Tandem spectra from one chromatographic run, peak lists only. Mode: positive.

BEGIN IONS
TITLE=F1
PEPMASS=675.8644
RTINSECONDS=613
111.0826 5
121.1045 3
125.1334 3
139.1034 3
149.1295 3
167.1417 6
198.1884 3
303.3075 4
321.3142 11
327.1593 3
338.3418 100
339.3434 35
340.3467 6
419.2462 3
END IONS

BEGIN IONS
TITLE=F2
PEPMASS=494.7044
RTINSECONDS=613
96.9473 49
157.0858 68
158.9609 68
185.0122 55
211.0665 48
226.8882 54
226.9510 63
335.1901 48
343.1965 45
343.6980 56
353.1982 46
414.3516 47
488.7855 47
492.5504 100
END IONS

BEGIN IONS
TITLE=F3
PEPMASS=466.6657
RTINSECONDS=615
119.0333 67
221.9849 67
225.1413 53
277.1839 67
311.9273 53
351.7860 62
381.1345 53
383.1531 57
392.1472 54
427.2868 100
458.7686 53
463.7753 59
464.2182 53
464.7885 68
END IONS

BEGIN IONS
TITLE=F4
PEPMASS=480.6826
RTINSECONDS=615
134.9953 49
254.2846 53
256.3128 79
258.2756 52
295.9245 60
297.1614 53
326.1416 77
340.3568 100
345.2267 62
394.2634 63
438.2536 51
441.2974 70
444.2343 52
479.1734 66
END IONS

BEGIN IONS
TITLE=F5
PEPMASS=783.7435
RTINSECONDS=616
185.0399 69
201.0397 41
301.0893 100
315.1058 36
373.1113 99
385.1827 78
415.1585 46
457.2052 49
469.2773 52
497.3082 99
569.3250 100
639.4048 44
765.5159 46
766.5152 40
END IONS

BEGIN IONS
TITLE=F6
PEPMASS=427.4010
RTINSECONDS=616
153.0867 15
158.9675 15
186.0121 20
187.0420 20
226.9505 100
255.0815 15
256.0771 16
297.2197 18
301.1444 21
311.2881 15
321.2946 17
385.2043 19
424.4852 17
425.2426 23
END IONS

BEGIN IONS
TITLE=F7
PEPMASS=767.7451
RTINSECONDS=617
129.0677 40
158.9612 45
163.1480 36
182.0876 34
226.9520 100
265.1086 34
430.9213 57
498.9076 67
523.3203 35
566.8839 61
591.4833 41
634.9191 38
701.4549 40
765.5492 90
END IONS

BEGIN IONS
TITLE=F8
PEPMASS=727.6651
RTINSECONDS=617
123.0787 81
129.9825 84
314.2722 98
321.8835 79
513.3188 81
527.8406 100
590.8903 81
592.8145 78
599.8033 83
637.3931 76
657.4196 76
657.8380 91
685.4280 95
694.4604 86
END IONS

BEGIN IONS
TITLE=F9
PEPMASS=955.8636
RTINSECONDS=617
187.0720 60
226.9526 92
232.2208 62
244.0716 54
259.1973 53
362.9222 69
444.3938 53
498.1776 54
549.3555 54
592.3420 54
699.3726 100
700.3558 69
783.5276 72
926.7750 60
END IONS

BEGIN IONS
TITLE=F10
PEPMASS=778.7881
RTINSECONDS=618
201.0390 38
226.9501 35
243.0827 41
301.0913 78
313.2693 80
315.1064 50
373.1086 74
385.1806 46
443.1904 33
457.1946 34
497.3071 100
547.4711 42
569.3249 75
695.4279 33
END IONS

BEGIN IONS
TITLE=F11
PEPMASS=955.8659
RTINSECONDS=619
206.0800 33
226.9495 61
232.0417 41
294.9496 31
329.2460 33
536.6069 31
605.3118 36
608.8757 33
610.5363 38
631.4788 33
659.3561 100
699.3584 85
724.3497 38
912.9612 32
END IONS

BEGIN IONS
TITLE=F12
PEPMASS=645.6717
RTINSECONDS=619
46.9069 43
199.1248 53
207.1009 50
226.9540 50
279.2812 41
309.2062 41
362.9315 45
442.8694 63
577.3008 47
581.2659 42
642.4313 62
643.3552 92
643.4387 100
643.8906 62
END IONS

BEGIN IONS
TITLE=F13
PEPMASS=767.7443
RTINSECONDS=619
226.9502 100
227.9575 22
234.1894 22
313.2692 20
341.2859 19
354.2868 23
428.2815 22
430.9147 28
492.5709 20
498.9062 20
512.3360 20
540.3097 23
596.4597 22
765.5495 50
END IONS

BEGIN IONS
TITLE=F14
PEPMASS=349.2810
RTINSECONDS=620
133.0833 100
157.0880 71
228.7979 76
281.9121 75
288.2834 82
305.2026 80
306.2707 86
315.2105 88
347.1570 75
END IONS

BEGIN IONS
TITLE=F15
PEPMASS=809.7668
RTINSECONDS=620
178.1195 69
185.0417 61
197.9781 67
201.0356 94
205.0387 100
226.9508 83
245.0606 59
264.2652 65
334.9710 59
350.2758 60
353.2686 77
665.4572 81
806.6060 90
807.6166 71
END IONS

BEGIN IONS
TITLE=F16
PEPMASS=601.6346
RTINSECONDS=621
129.9890 32
158.9607 53
214.1635 35
226.9512 50
229.1410 31
231.0817 29
253.0451 33
301.7227 35
373.1895 35
429.3105 30
439.3431 100
440.3485 33
599.3451 39
599.4150 43
END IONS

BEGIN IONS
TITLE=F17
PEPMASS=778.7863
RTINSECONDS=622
285.2428 16
313.2764 15
425.1783 27
441.2897 12
442.3020 10
467.3738 10
469.2781 9
497.3026 14
509.2713 9
565.4797 8
653.3865 100
654.3926 10
681.4146 70
765.5166 9
END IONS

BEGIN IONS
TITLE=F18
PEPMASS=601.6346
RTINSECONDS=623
111.0423 66
158.9645 100
159.9686 59
214.1573 51
265.9603 87
266.9606 51
272.2070 67
286.2494 59
373.2389 61
436.8330 51
437.3196 52
439.3441 52
567.8348 53
599.3182 97
END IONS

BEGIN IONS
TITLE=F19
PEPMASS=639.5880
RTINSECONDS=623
215.1047 62
253.9982 48
301.1384 72
313.2701 67
327.9071 52
353.2530 56
369.2061 53
431.9260 50
449.1401 54
499.9136 48
504.9219 62
541.2753 51
637.2751 97
637.3723 100
END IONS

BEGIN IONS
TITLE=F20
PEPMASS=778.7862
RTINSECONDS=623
158.9625 6
226.9490 7
235.1992 6
313.2734 18
425.1821 6
441.2960 14
442.3070 7
467.3732 9
497.3099 15
547.4733 7
653.3915 18
669.4150 6
681.4191 100
682.4288 29
END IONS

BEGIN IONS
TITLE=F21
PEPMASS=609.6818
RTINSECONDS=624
127.0364 65
142.9501 66
153.1305 76
200.8632 65
200.9512 80
226.9464 100
336.9239 84
354.2810 68
362.9251 68
386.8253 68
487.3552 73
591.5021 70
606.4186 78
607.3613 95
END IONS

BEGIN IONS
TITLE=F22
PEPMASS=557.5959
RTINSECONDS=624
184.8893 43
200.9501 52
265.9531 45
317.8391 41
333.9543 53
422.9099 57
455.4309 41
464.5113 41
470.3227 47
537.4572 49
554.3687 56
554.9592 45
555.3881 100
555.4272 47
END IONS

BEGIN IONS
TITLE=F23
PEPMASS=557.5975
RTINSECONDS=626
124.0842 40
158.9631 49
267.2003 41
352.8991 45
371.2339 45
372.9072 45
379.4171 42
455.3075 42
509.5497 100
515.4270 45
554.3609 65
555.3269 71
555.3828 54
555.8450 43
END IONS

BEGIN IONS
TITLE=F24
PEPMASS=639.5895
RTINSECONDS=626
144.1080 41
151.0762 37
158.9665 67
200.9500 40
201.1079 41
265.9591 38
275.1058 43
309.2044 45
357.2456 40
430.9272 39
537.2677 44
569.3082 46
636.3293 70
637.3263 100
END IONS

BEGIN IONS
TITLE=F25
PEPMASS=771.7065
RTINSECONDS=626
158.9625 23
226.9504 100
295.1803 18
313.2676 17
353.2892 16
362.9226 43
430.9122 19
498.9034 42
515.2870 17
609.5117 16
703.4539 17
733.3426 18
768.5367 29
769.5170 21
END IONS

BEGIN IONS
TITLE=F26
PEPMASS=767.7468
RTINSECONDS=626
158.9628 16
226.9498 100
227.9488 17
313.2690 21
362.9278 29
430.9163 32
487.3931 18
494.3845 17
498.8968 28
511.2905 19
566.8799 24
634.8895 32
702.8702 21
765.5465 87
END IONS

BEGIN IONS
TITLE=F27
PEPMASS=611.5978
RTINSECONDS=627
158.9632 29
173.1540 33
243.1780 74
244.1634 36
282.3137 40
359.2493 29
472.9108 30
543.2802 33
600.4283 40
608.6716 30
608.9397 100
609.3139 48
609.3981 79
609.4440 55
END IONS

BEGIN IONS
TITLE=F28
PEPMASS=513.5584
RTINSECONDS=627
226.9503 100
255.1722 51
271.8027 49
285.3002 59
300.9685 54
316.8290 46
377.9615 48
379.2081 49
380.1191 44
381.1089 55
426.3539 46
509.5585 48
510.5663 64
510.8573 51
END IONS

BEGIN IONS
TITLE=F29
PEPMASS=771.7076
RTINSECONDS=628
158.9646 39
166.0416 18
204.0845 16
226.9513 100
295.2045 17
362.9261 35
430.9215 52
432.9193 17
498.8982 39
566.8898 38
567.8950 19
635.9309 18
768.5352 19
769.5336 16
END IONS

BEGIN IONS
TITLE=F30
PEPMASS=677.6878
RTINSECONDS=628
158.9607 68
166.0647 84
232.0799 71
252.9681 68
265.9531 62
331.2602 69
362.9507 65
474.1144 64
475.3456 80
613.4252 68
658.3801 65
658.4872 66
674.5337 64
675.4675 100
END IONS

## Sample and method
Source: Cyanobacteria
Instrument: maXis
Preparation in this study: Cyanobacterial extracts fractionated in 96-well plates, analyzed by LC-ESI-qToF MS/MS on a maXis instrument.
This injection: method: LC-ESI-qToF MS/MS, maXis
Data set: Cyanobacteria
